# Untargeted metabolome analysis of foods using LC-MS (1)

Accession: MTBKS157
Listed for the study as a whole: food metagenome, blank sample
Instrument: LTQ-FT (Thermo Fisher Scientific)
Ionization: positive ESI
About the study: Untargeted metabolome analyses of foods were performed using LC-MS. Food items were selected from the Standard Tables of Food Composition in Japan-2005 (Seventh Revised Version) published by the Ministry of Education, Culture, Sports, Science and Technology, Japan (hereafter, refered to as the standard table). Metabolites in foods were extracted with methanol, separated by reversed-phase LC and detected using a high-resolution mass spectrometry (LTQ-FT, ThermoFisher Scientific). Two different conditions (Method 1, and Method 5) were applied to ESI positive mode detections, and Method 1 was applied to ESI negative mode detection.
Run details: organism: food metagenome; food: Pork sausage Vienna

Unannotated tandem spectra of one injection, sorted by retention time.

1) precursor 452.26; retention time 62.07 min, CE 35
1) 434.513 ... 8
2) 421.126 ... 31
3) 416.214 ... 2
4) 403.250 ... 100
5) 385.356 ... 3

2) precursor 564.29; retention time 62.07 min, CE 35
1) 553.963 ... 63
2) 549.331 ... 88
3) 547.262 ... 63
4) 546.392 ... 65
5) 545.523 ... 48
6) 535.011 ... 100
7) 520.624 ... 67
8) 474.238 ... 55
9) 466.294 ... 62
10) 384.244 ... 43

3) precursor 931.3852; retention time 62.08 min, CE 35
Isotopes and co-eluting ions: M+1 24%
1) 913.174 ... 5
2) 895.557 ... 4
3) 887.419 ... 4
4) 809.186 ... 3
5) 715.324 ... 5
6) 671.355 ... 9
7) 466.298 ... 100
8) 465.264 ... 21
9) 302.241 ... 4
10) 301.086 ... 4

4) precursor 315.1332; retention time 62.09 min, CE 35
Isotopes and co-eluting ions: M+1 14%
1) 297.124 ... 100
2) 287.275 ... 22

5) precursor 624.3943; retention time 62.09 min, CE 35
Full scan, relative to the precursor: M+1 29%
1) 606.321 ... 100
2) 600.899 ... 6
3) 588.490 ... 9
4) 566.576 ... 4
5) 462.681 ... 8
6) 448.678 ... 5
7) 444.467 ... 7
8) 426.306 ... 6
9) 300.257 ... 19
10) 264.256 ... 35

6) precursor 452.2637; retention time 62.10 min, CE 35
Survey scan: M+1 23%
1) 434.986 ... 2
2) 434.126 ... 15
3) 420.935 ... 54
4) 403.246 ... 100
5) 385.132 ... 7

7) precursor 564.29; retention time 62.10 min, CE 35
1) 549.082 ... 35
2) 546.681 ... 65
3) 545.751 ... 100
4) 534.080 ... 41
5) 518.051 ... 98
6) 495.395 ... 54
7) 481.979 ... 36
8) 449.205 ... 46
9) 412.203 ... 37
10) 322.365 ... 37

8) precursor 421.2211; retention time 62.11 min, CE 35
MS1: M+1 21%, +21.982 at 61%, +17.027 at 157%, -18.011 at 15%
1) 405.144 ... 6
2) 404.166 ... 100
3) 391.316 ... 5
4) 386.371 ... 15
5) 373.206 ... 3
6) 369.066 ... 3
7) 277.002 ... 2
8) 253.187 ... 2

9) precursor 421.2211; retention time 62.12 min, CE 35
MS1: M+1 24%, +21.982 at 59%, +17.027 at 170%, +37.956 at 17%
1) 405.310 ... 8
2) 404.244 ... 100
3) 387.325 ... 6
4) 386.189 ... 11
5) 378.388 ... 4
6) 377.753 ... 3
7) 351.378 ... 3
8) 337.312 ... 3
9) 334.359 ... 3
10) 297.169 ... 3

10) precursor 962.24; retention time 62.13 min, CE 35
1) 944.793 ... 100
2) 935.438 ... 65
3) 828.652 ... 53
4) 826.781 ... 28
5) 710.837 ... 50
6) 700.144 ... 74
7) 696.503 ... 59
8) 657.514 ... 30
9) 619.500 ... 34
10) 394.842 ... 58

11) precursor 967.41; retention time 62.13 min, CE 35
1) 949.137 ... 75
2) 939.572 ... 44
3) 930.995 ... 60
4) 627.326 ... 56
5) 604.804 ... 100
6) 502.528 ... 21
7) 493.041 ... 83
8) 464.505 ... 40
9) 362.816 ... 93

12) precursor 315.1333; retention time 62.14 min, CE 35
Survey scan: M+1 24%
1) 299.097 ... 6
2) 298.193 ... 100
3) 297.223 ... 9
4) 288.271 ... 25
5) 287.228 ... 3
6) 270.146 ... 2

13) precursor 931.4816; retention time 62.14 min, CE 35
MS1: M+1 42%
1) 836.357 ... 14
2) 739.542 ... 17
3) 724.417 ... 9
4) 671.736 ... 4
5) 466.378 ... 100
6) 465.430 ... 15
7) 432.532 ... 28
8) 421.258 ... 12
9) 388.259 ... 10
10) 343.125 ... 6

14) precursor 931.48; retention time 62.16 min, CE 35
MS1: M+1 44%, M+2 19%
1) 913.016 ... 16
2) 909.284 ... 4
3) 902.064 ... 4
4) 682.077 ... 5
5) 466.338 ... 100
6) 465.360 ... 13
7) 462.552 ... 5
8) 406.097 ... 8
9) 357.336 ... 6
10) 297.056 ... 5

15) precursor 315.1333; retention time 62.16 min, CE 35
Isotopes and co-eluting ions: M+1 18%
1) 298.137 ... 100
2) 297.180 ... 12
3) 288.153 ... 25
4) 287.314 ... 3
5) 270.153 ... 2

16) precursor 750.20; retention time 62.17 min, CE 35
1) 714.531 ... 67
2) 706.414 ... 58
3) 698.182 ... 64
4) 683.582 ... 100
5) 609.113 ... 56
6) 540.198 ... 39
7) 466.720 ... 88
8) 447.276 ... 97
9) 426.172 ... 69
10) 203.810 ... 40

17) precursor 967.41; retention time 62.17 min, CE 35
1) 949.604 ... 100
2) 908.218 ... 51
3) 888.325 ... 20
4) 789.080 ... 19
5) 775.180 ... 66
6) 758.966 ... 19
7) 723.562 ... 22
8) 703.050 ... 38
9) 648.202 ... 10
10) 266.212 ... 14

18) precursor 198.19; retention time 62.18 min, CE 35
1) 180.072 ... 59
2) 169.965 ... 41
3) 128.155 ... 32
4) 121.010 ... 35
5) 114.072 ... 43
6) 110.870 ... 45
7) 107.046 ... 36
8) 96.999 ... 100
9) 95.038 ... 33
10) 82.882 ... 67

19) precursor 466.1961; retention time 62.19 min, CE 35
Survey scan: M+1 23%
1) 448.275 ... 100
2) 430.223 ... 20
3) 406.180 ... 71
4) 403.198 ... 10
5) 388.346 ... 16
6) 343.162 ... 34
7) 331.236 ... 16
8) 297.176 ... 48
9) 285.154 ... 34
10) 283.205 ... 9

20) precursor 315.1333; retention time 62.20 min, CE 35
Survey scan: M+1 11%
1) 298.224 ... 100
2) 297.255 ... 20
3) 288.198 ... 20
4) 287.181 ... 4

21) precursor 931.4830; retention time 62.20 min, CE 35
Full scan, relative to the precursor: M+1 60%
1) 916.449 ... 22
2) 797.159 ... 100
3) 465.341 ... 61

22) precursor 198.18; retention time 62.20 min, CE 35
1) 180.114 ... 100
2) 151.953 ... 46
3) 128.096 ... 47
4) 125.065 ... 57
5) 120.978 ... 47
6) 111.011 ... 72
7) 106.996 ... 50
8) 99.951 ... 57
9) 96.999 ... 94
10) 82.926 ... 92

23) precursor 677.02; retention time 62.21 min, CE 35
1) 659.302 ... 100
2) 658.485 ... 78
3) 600.067 ... 41
4) 589.665 ... 67
5) 586.414 ... 29
6) 526.297 ... 29
7) 495.464 ... 29
8) 398.438 ... 27
9) 376.205 ... 37
10) 274.891 ... 28

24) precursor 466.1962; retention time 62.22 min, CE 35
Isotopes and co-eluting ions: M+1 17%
1) 448.288 ... 100
2) 430.313 ... 22
3) 406.248 ... 66
4) 402.983 ... 12
5) 388.394 ... 15
6) 343.272 ... 42
7) 331.169 ... 15
8) 297.256 ... 45
9) 285.234 ... 47
10) 283.223 ... 11

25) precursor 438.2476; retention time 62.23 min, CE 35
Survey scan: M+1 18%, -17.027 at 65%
1) 420.967 ... 100
2) 420.313 ... 8
3) 403.252 ... 23

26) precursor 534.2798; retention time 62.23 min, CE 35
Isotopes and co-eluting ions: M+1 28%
1) 525.463 ... 15
2) 516.481 ... 34
3) 515.866 ... 34
4) 490.355 ... 15
5) 464.281 ... 11
6) 448.343 ... 16
7) 387.312 ... 20
8) 370.313 ... 23
9) 329.138 ... 100
10) 192.043 ... 14

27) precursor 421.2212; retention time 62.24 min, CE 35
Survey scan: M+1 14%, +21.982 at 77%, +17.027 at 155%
1) 403.195 ... 100
2) 394.249 ... 2
3) 385.312 ... 10
4) 375.341 ... 3
5) 372.309 ... 2
6) 363.286 ... 2

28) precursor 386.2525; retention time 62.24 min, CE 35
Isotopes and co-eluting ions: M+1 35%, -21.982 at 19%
1) 368.172 ... 100
2) 350.319 ... 10

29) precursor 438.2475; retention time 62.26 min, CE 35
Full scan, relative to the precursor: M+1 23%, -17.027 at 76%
1) 429.351 ... 2
2) 421.046 ... 100
3) 420.417 ... 17
4) 403.276 ... 41

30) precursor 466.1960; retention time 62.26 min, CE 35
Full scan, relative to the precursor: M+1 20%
1) 449.304 ... 14
2) 448.251 ... 100
3) 430.321 ... 17
4) 406.262 ... 71
5) 403.302 ... 13
6) 388.227 ... 15
7) 343.282 ... 39
8) 306.267 ... 11
9) 297.151 ... 44
10) 285.214 ... 33

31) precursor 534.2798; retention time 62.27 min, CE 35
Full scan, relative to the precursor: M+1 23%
1) 525.625 ... 15
2) 517.261 ... 14
3) 516.233 ... 100
4) 500.220 ... 20
5) 428.515 ... 13
6) 421.297 ... 13
7) 403.245 ... 13
8) 353.380 ... 14
9) 329.189 ... 59
10) 312.148 ... 14

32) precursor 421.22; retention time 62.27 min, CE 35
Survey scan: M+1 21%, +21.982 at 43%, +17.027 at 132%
1) 407.213 ... 3
2) 406.157 ... 3
3) 403.196 ... 100
4) 385.387 ... 15
5) 375.277 ... 4
6) 355.137 ... 3
7) 353.133 ... 3
8) 308.149 ... 2

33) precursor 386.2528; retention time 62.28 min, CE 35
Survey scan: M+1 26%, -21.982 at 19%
1) 368.990 ... 2
2) 368.182 ... 100
3) 350.308 ... 14

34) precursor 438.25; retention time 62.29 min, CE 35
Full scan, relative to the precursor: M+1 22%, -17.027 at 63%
1) 420.986 ... 100
2) 403.137 ... 24

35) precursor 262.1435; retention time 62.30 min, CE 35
1) 176.989 ... 100
2) 144.996 ... 3

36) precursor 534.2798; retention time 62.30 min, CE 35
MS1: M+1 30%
1) 525.766 ... 31
2) 516.768 ... 28
3) 515.997 ... 89
4) 484.116 ... 22
5) 474.231 ... 49
6) 473.508 ... 27
7) 434.457 ... 21
8) 362.211 ... 26
9) 329.263 ... 100
10) 191.895 ... 24

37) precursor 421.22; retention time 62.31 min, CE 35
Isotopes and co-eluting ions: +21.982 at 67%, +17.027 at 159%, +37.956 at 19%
1) 403.228 ... 100
2) 389.136 ... 5
3) 385.962 ... 6
4) 385.211 ... 11
5) 363.238 ... 3
6) 357.169 ... 3
7) 348.114 ... 4
8) 325.171 ... 3
9) 279.186 ... 4
10) 219.111 ... 6

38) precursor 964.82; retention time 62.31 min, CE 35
1) 931.823 ... 62
2) 928.305 ... 33
3) 909.359 ... 74
4) 850.918 ... 23
5) 735.961 ... 100
6) 620.386 ... 37
7) 564.040 ... 23
8) 531.366 ... 72
9) 430.521 ... 35
10) 394.179 ... 75

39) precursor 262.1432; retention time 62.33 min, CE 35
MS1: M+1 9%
1) 177.074 ... 100
2) 144.949 ... 2

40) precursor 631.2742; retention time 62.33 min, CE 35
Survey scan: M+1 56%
1) 613.283 ... 18
2) 611.999 ... 2
3) 600.044 ... 5
4) 599.329 ... 100
5) 595.453 ... 10
6) 581.441 ... 4
7) 557.488 ... 2
8) 450.043 ... 3

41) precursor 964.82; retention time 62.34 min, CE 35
1) 906.587 ... 63
2) 882.746 ... 100
3) 746.016 ... 35
4) 735.224 ... 42
5) 709.783 ... 94
6) 708.324 ... 35
7) 657.127 ... 33
8) 635.360 ... 95
9) 609.036 ... 18
10) 304.199 ... 32

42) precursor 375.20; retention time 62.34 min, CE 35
1) 358.128 ... 7
2) 357.150 ... 34
3) 343.088 ... 13
4) 340.123 ... 4
5) 337.001 ... 4
6) 329.199 ... 5
7) 327.258 ... 4
8) 262.221 ... 100
9) 221.072 ... 20
10) 177.067 ... 5

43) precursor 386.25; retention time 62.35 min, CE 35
1) 371.259 ... 3
2) 369.053 ... 5
3) 368.218 ... 100
4) 351.193 ... 3
5) 350.216 ... 12
6) 340.165 ... 2
7) 189.170 ... 2
8) 182.850 ... 3

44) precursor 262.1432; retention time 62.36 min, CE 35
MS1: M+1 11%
1) 177.012 ... 100

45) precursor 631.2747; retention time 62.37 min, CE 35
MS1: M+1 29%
1) 613.608 ... 3
2) 613.004 ... 6
3) 599.289 ... 100
4) 595.396 ... 6

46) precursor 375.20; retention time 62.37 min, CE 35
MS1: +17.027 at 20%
1) 358.740 ... 2
2) 357.188 ... 15
3) 340.135 ... 4
4) 338.791 ... 4
5) 304.298 ... 3
6) 282.201 ... 2
7) 279.247 ... 3
8) 262.206 ... 100
9) 221.044 ... 2
10) 113.982 ... 4

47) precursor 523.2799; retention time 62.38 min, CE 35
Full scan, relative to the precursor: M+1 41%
1) 506.520 ... 6
2) 505.069 ... 18
3) 504.323 ... 9
4) 493.134 ... 6
5) 490.969 ... 5
6) 474.304 ... 10
7) 417.674 ... 8
8) 324.885 ... 8
9) 262.220 ... 100
10) 177.157 ... 8

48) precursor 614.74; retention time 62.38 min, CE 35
1) 601.988 ... 23
2) 598.882 ... 73
3) 597.312 ... 100
4) 587.358 ... 23
5) 577.813 ... 24
6) 571.233 ... 35
7) 522.142 ... 28
8) 469.225 ... 34
9) 406.925 ... 27
10) 333.286 ... 44

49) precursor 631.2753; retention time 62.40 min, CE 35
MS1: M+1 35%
1) 613.442 ... 9
2) 599.370 ... 100
3) 595.387 ... 6

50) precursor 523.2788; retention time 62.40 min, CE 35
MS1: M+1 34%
1) 505.254 ... 14
2) 494.997 ... 3
3) 487.016 ... 7
4) 465.745 ... 4
5) 442.178 ... 7
6) 425.955 ... 3
7) 347.275 ... 6
8) 329.137 ... 5
9) 262.224 ... 100
10) 176.995 ... 8

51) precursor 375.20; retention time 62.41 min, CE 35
1) 366.318 ... 3
2) 357.251 ... 16
3) 344.199 ... 2
4) 339.051 ... 5
5) 262.162 ... 100
6) 221.152 ... 8
7) 193.087 ... 3
8) 155.181 ... 2
9) 114.053 ... 3

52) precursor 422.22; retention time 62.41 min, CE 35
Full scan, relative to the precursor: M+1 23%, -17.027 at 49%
1) 405.176 ... 100

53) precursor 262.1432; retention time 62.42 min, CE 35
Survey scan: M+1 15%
1) 220.962 ... 3
2) 178.078 ... 100
3) 176.971 ... 93
4) 146.013 ... 3
5) 144.894 ... 2

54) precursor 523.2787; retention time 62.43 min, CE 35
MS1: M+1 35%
1) 505.477 ... 7
2) 504.809 ... 5
3) 493.196 ... 2
4) 377.270 ... 3
5) 262.128 ... 100
6) 177.207 ... 2

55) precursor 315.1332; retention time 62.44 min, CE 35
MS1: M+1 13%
1) 297.136 ... 100
2) 287.201 ... 28

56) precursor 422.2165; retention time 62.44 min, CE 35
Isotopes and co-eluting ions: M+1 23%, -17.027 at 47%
1) 405.127 ... 100

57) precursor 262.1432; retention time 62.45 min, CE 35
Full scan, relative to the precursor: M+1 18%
1) 221.092 ... 3
2) 192.157 ... 3
3) 178.062 ... 100
4) 176.994 ... 84
5) 146.148 ... 2
6) 144.930 ... 2

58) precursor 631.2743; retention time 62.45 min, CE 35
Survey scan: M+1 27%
1) 614.416 ... 10
2) 600.335 ... 100
3) 596.389 ... 6
4) 583.323 ... 4
5) 582.416 ... 3
6) 546.714 ... 3

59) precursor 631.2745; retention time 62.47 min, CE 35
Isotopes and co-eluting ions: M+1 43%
1) 614.284 ... 5
2) 600.412 ... 100
3) 599.310 ... 9
4) 595.634 ... 3
5) 582.482 ... 3

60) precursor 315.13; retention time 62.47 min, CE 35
1) 297.111 ... 100
2) 287.171 ... 26

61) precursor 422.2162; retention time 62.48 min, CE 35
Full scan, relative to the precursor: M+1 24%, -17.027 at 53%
1) 405.118 ... 100

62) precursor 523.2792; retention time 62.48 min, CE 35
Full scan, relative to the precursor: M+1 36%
1) 515.493 ... 7
2) 514.827 ... 12
3) 509.750 ... 15
4) 507.322 ... 9
5) 506.276 ... 49
6) 501.797 ... 7
7) 465.391 ... 10
8) 311.290 ... 10
9) 263.157 ... 100
10) 262.241 ... 82

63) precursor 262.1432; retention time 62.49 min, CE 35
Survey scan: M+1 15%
1) 245.156 ... 3
2) 177.995 ... 100
3) 177.019 ... 61
4) 85.960 ... 3

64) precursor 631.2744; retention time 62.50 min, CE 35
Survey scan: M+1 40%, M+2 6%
1) 614.319 ... 11
2) 600.280 ... 100
3) 596.315 ... 3
4) 582.297 ... 4

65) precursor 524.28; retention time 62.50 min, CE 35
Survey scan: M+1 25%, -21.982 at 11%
1) 515.170 ... 17
2) 506.188 ... 55
3) 492.517 ... 22
4) 443.459 ... 12
5) 441.294 ... 9
6) 421.200 ... 9
7) 378.137 ... 11
8) 263.188 ... 100
9) 262.168 ... 93
10) 238.875 ... 8

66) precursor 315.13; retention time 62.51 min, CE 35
1) 297.128 ... 100
2) 287.152 ... 30
3) 269.145 ... 2

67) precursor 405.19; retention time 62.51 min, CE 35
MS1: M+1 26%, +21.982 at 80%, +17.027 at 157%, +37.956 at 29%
1) 387.293 ... 94
2) 355.217 ... 100
3) 341.289 ... 6
4) 323.199 ... 12
5) 251.086 ... 28
6) 193.049 ... 21
7) 178.984 ... 13
8) 177.064 ... 8
9) 167.054 ... 26
10) 163.095 ... 10

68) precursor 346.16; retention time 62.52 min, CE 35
1) 328.179 ... 100
2) 327.339 ... 9
3) 315.035 ... 3
4) 310.088 ... 6
5) 297.247 ... 3
6) 242.946 ... 4

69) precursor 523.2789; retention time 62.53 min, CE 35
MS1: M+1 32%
1) 506.038 ... 28
2) 482.501 ... 43
3) 479.853 ... 14
4) 477.916 ... 6
5) 387.363 ... 12
6) 263.130 ... 63
7) 262.249 ... 100
8) 209.037 ... 4
9) 177.117 ... 3

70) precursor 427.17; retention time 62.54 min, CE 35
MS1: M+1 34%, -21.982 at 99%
1) 413.412 ... 15
2) 412.370 ... 77
3) 410.936 ... 25
4) 409.145 ... 100
5) 408.305 ... 17
6) 381.308 ... 11
7) 313.143 ... 11
8) 272.992 ... 15
9) 268.805 ... 12
10) 249.142 ... 14

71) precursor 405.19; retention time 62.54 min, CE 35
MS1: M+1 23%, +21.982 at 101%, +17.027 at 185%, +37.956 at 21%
1) 387.217 ... 93
2) 355.237 ... 100
3) 341.342 ... 4
4) 323.188 ... 6
5) 251.102 ... 18
6) 193.079 ... 23
7) 179.095 ... 9
8) 177.062 ... 6
9) 166.975 ... 13
10) 162.962 ... 7

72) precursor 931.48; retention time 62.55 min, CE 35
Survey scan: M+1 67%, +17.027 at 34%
1) 899.015 ... 44
2) 887.253 ... 22
3) 851.648 ... 14
4) 841.580 ... 32
5) 807.955 ... 12
6) 648.951 ... 100
7) 505.065 ... 50
8) 282.244 ... 33

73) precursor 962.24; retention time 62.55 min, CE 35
1) 944.625 ... 88
2) 928.682 ... 45
3) 861.256 ... 24
4) 797.807 ... 27
5) 786.218 ... 46
6) 700.311 ... 19
7) 599.204 ... 38
8) 581.140 ... 100
9) 418.782 ... 29
10) 364.744 ... 19

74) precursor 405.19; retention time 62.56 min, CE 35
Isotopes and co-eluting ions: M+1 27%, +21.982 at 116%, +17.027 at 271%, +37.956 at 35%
1) 387.232 ... 97
2) 355.227 ... 100
3) 341.328 ... 6
4) 323.261 ... 6
5) 251.098 ... 19
6) 193.035 ... 22
7) 179.023 ... 6
8) 177.077 ... 12
9) 167.062 ... 21
10) 163.073 ... 11

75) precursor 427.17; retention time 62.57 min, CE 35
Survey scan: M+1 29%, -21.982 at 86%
1) 412.311 ... 55
2) 410.086 ... 18
3) 409.286 ... 100
4) 408.313 ... 65
5) 391.163 ... 24
6) 382.132 ... 17
7) 381.090 ... 30
8) 367.439 ... 29
9) 327.372 ... 42
10) 269.247 ... 20

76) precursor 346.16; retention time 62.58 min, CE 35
1) 328.209 ... 100
2) 315.373 ... 2
3) 310.313 ... 6
4) 300.349 ... 3
5) 243.083 ... 2
6) 196.130 ... 7

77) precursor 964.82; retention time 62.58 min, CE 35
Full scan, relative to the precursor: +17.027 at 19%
1) 946.417 ... 40
2) 944.951 ... 63
3) 918.805 ... 58
4) 905.936 ... 31
5) 904.627 ... 12
6) 890.612 ... 100
7) 848.343 ... 8
8) 772.578 ... 28
9) 676.541 ... 17
10) 507.259 ... 8

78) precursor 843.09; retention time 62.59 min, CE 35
1) 824.840 ... 50
2) 806.243 ... 46
3) 798.542 ... 59
4) 667.255 ... 51
5) 653.372 ... 99
6) 606.774 ... 40
7) 603.381 ... 46
8) 581.919 ... 60
9) 322.953 ... 100
10) 250.241 ... 49

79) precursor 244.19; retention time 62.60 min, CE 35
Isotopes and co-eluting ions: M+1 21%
1) 226.156 ... 100

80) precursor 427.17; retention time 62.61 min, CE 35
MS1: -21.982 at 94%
1) 411.931 ... 77
2) 409.325 ... 100
3) 408.375 ... 29
4) 395.200 ... 16
5) 391.105 ... 31
6) 327.258 ... 21
7) 325.309 ... 19
8) 279.298 ... 18
9) 237.023 ... 13
10) 231.111 ... 13

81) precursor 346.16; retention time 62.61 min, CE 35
1) 331.212 ... 2
2) 329.198 ... 5
3) 328.179 ... 100
4) 315.178 ... 4
5) 314.125 ... 7
6) 310.353 ... 6
7) 309.086 ... 2
8) 248.745 ... 3
9) 243.133 ... 3
10) 195.955 ... 4

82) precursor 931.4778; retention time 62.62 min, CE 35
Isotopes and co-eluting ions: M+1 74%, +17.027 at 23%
1) 914.945 ... 100
2) 913.065 ... 92
3) 884.980 ... 16
4) 871.593 ... 16
5) 825.540 ... 14
6) 678.473 ... 11
7) 671.720 ... 9
8) 653.311 ... 13
9) 614.987 ... 16
10) 542.031 ... 13

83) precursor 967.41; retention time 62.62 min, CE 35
1) 931.373 ... 98
2) 826.191 ... 100
3) 696.474 ... 61
4) 507.232 ... 31

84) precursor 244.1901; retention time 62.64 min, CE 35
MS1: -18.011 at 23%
1) 226.114 ... 100

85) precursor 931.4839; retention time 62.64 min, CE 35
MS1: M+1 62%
1) 654.950 ... 31
2) 255.814 ... 100

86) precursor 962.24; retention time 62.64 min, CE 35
1) 943.232 ... 21
2) 932.544 ... 100
3) 928.333 ... 23
4) 926.600 ... 18
5) 886.469 ... 80
6) 815.311 ... 26
7) 806.208 ... 11
8) 804.022 ... 45
9) 752.552 ... 43
10) 491.964 ... 8

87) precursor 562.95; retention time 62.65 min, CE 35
1) 546.827 ... 15
2) 544.881 ... 100
3) 521.491 ... 35
4) 517.018 ... 28
5) 441.459 ... 16
6) 433.113 ... 19
7) 387.367 ... 16
8) 359.280 ... 24
9) 296.935 ... 15
10) 283.804 ... 17

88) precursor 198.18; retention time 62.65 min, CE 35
1) 181.166 ... 34
2) 180.086 ... 93
3) 163.057 ... 55
4) 156.888 ... 64
5) 128.007 ... 43
6) 120.971 ... 73
7) 106.945 ... 65
8) 99.994 ... 40
9) 97.043 ... 100
10) 92.935 ... 59

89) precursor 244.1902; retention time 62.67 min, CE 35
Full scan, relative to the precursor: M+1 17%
1) 226.125 ... 100

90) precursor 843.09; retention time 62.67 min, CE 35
1) 825.640 ... 25
2) 824.333 ... 72
3) 810.425 ... 58
4) 805.796 ... 50
5) 800.852 ... 100
6) 660.260 ... 47
7) 659.588 ... 27
8) 638.166 ... 21
9) 497.179 ... 31
10) 473.395 ... 24

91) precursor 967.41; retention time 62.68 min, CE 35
1) 949.143 ... 44
2) 938.536 ... 100
3) 871.500 ... 32
4) 678.335 ... 51
5) 374.721 ... 24

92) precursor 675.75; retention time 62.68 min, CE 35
1) 658.355 ... 14
2) 657.202 ... 100
3) 644.354 ... 12
4) 643.318 ... 47
5) 576.433 ... 21
6) 541.218 ... 28
7) 529.434 ... 15
8) 411.162 ... 17
9) 369.122 ... 14
10) 357.200 ... 13

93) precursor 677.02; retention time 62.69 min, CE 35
1) 668.915 ... 33
2) 658.294 ... 82
3) 644.283 ... 100
4) 631.265 ... 47
5) 629.339 ... 43
6) 608.212 ... 31
7) 558.816 ... 30
8) 533.356 ... 34
9) 527.430 ... 27
10) 446.036 ... 38

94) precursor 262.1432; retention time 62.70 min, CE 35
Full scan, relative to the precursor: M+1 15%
1) 176.984 ... 100
2) 144.985 ... 2

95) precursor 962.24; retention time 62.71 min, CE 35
1) 877.054 ... 31
2) 755.229 ... 100

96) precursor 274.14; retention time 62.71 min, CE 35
1) 257.124 ... 2
2) 256.277 ... 3
3) 203.034 ... 100
4) 189.075 ... 3
5) 138.009 ... 3
6) 137.040 ... 2

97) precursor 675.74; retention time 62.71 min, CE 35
1) 657.302 ... 100
2) 655.113 ... 84
3) 654.187 ... 67
4) 644.395 ... 62
5) 643.235 ... 73
6) 624.822 ... 61
7) 524.503 ... 40
8) 435.415 ... 46
9) 414.388 ... 45
10) 194.220 ... 60

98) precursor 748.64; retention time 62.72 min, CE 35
1) 712.272 ... 16
2) 696.465 ... 14
3) 684.010 ... 87
4) 682.829 ... 35
5) 490.114 ... 100
6) 485.950 ... 66
7) 462.043 ... 29
8) 334.179 ... 25

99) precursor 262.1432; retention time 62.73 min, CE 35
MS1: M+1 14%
1) 177.076 ... 100

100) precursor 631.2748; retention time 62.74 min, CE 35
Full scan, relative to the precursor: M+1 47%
1) 613.269 ... 45
2) 600.281 ... 3
3) 599.332 ... 100
4) 595.300 ... 32
5) 594.641 ... 4
6) 581.612 ... 6
7) 502.227 ... 3
8) 476.316 ... 3
9) 355.398 ... 3
10) 284.275 ... 4

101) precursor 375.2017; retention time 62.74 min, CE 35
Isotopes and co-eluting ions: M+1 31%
1) 357.371 ... 14
2) 356.664 ... 6
3) 347.241 ... 4
4) 343.228 ... 5
5) 339.232 ... 3
6) 315.330 ... 3
7) 262.212 ... 100
8) 221.135 ... 4
9) 193.208 ... 3
10) 113.970 ... 7

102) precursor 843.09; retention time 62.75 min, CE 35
1) 806.142 ... 49
2) 796.882 ... 37
3) 777.289 ... 38
4) 774.392 ... 28
5) 732.308 ... 36
6) 720.016 ... 39
7) 599.025 ... 100
8) 596.913 ... 25
9) 429.305 ... 28
10) 353.003 ... 32

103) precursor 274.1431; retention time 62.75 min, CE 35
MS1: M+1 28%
1) 257.156 ... 3
2) 205.057 ... 4
3) 203.089 ... 100
4) 138.055 ... 3
5) 137.130 ... 4

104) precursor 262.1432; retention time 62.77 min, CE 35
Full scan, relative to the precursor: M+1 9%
1) 176.998 ... 100
2) 144.975 ... 3

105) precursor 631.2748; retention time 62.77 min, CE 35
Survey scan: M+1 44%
1) 613.365 ... 36
2) 599.451 ... 100
3) 595.460 ... 28
4) 587.590 ... 4
5) 551.442 ... 4
6) 455.159 ... 5
7) 452.505 ... 4
8) 448.368 ... 7
9) 418.387 ... 3
10) 284.190 ... 4

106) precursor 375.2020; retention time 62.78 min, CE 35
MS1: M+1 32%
1) 366.666 ... 12
2) 357.217 ... 27
3) 332.328 ... 9
4) 315.275 ... 2
5) 262.084 ... 100
6) 221.177 ... 10
7) 192.943 ... 8

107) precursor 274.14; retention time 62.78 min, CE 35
1) 205.108 ... 2
2) 203.062 ... 100
3) 138.043 ... 4
4) 137.019 ... 5

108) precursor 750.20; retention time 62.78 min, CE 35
1) 732.554 ... 48
2) 718.322 ... 47
3) 717.357 ... 86
4) 714.312 ... 54
5) 703.970 ... 42
6) 686.511 ... 82
7) 685.291 ... 100
8) 669.790 ... 37
9) 437.295 ... 36
10) 301.236 ... 68

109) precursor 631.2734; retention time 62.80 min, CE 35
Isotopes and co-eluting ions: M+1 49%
1) 613.342 ... 51
2) 599.317 ... 100
3) 595.392 ... 29
4) 581.331 ... 5
5) 464.409 ... 7
6) 455.250 ... 5
7) 450.205 ... 5
8) 302.171 ... 6
9) 287.123 ... 5
10) 284.240 ... 7

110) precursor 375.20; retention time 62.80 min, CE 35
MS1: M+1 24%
1) 357.889 ... 7
2) 357.015 ... 26
3) 343.854 ... 13
4) 343.146 ... 6
5) 340.063 ... 5
6) 262.162 ... 100
7) 223.197 ... 6
8) 221.221 ... 6
9) 167.132 ... 5
10) 113.989 ... 14

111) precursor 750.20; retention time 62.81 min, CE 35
1) 702.841 ... 16
2) 682.079 ... 100
3) 661.395 ... 61
4) 620.799 ... 35
5) 525.793 ... 39

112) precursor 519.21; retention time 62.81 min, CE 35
1) 510.708 ... 13
2) 509.721 ... 20
3) 501.160 ... 100
4) 490.374 ... 14
5) 466.531 ... 23
6) 447.368 ... 18
7) 388.246 ... 14
8) 381.429 ... 10
9) 370.405 ... 22
10) 337.232 ... 11

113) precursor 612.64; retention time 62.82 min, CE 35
1) 595.369 ... 17
2) 594.377 ... 100
3) 552.404 ... 19
4) 538.717 ... 34
5) 522.627 ... 19
6) 514.181 ... 21
7) 478.365 ... 15
8) 463.168 ... 15
9) 461.434 ... 20
10) 396.318 ... 17

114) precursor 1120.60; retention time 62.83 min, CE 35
1) 990.016 ... 26
2) 975.900 ... 17
3) 556.888 ... 100
4) 497.488 ... 74

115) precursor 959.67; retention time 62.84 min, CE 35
1) 861.526 ... 29
2) 821.583 ... 100
3) 761.185 ... 65
4) 657.419 ... 72
5) 279.838 ... 9

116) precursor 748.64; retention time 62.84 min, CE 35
1) 738.530 ... 83
2) 731.241 ... 34
3) 729.986 ... 100
4) 635.254 ... 67
5) 584.735 ... 43
6) 583.389 ... 23
7) 541.178 ... 19
8) 486.705 ... 57
9) 473.718 ... 39
10) 329.080 ... 30

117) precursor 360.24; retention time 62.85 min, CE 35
1) 350.943 ... 18
2) 343.108 ... 31
3) 342.333 ... 100
4) 341.393 ... 33
5) 324.721 ... 50
6) 311.095 ... 40
7) 307.150 ... 18
8) 301.102 ... 31
9) 289.241 ... 22
10) 211.183 ... 15

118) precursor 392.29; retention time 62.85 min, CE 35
1) 374.115 ... 100
2) 357.144 ... 35
3) 343.112 ... 54
4) 279.973 ... 66
5) 278.934 ... 63
6) 261.296 ... 36
7) 179.027 ... 30
8) 166.907 ... 37
9) 155.061 ... 37
10) 148.917 ... 68
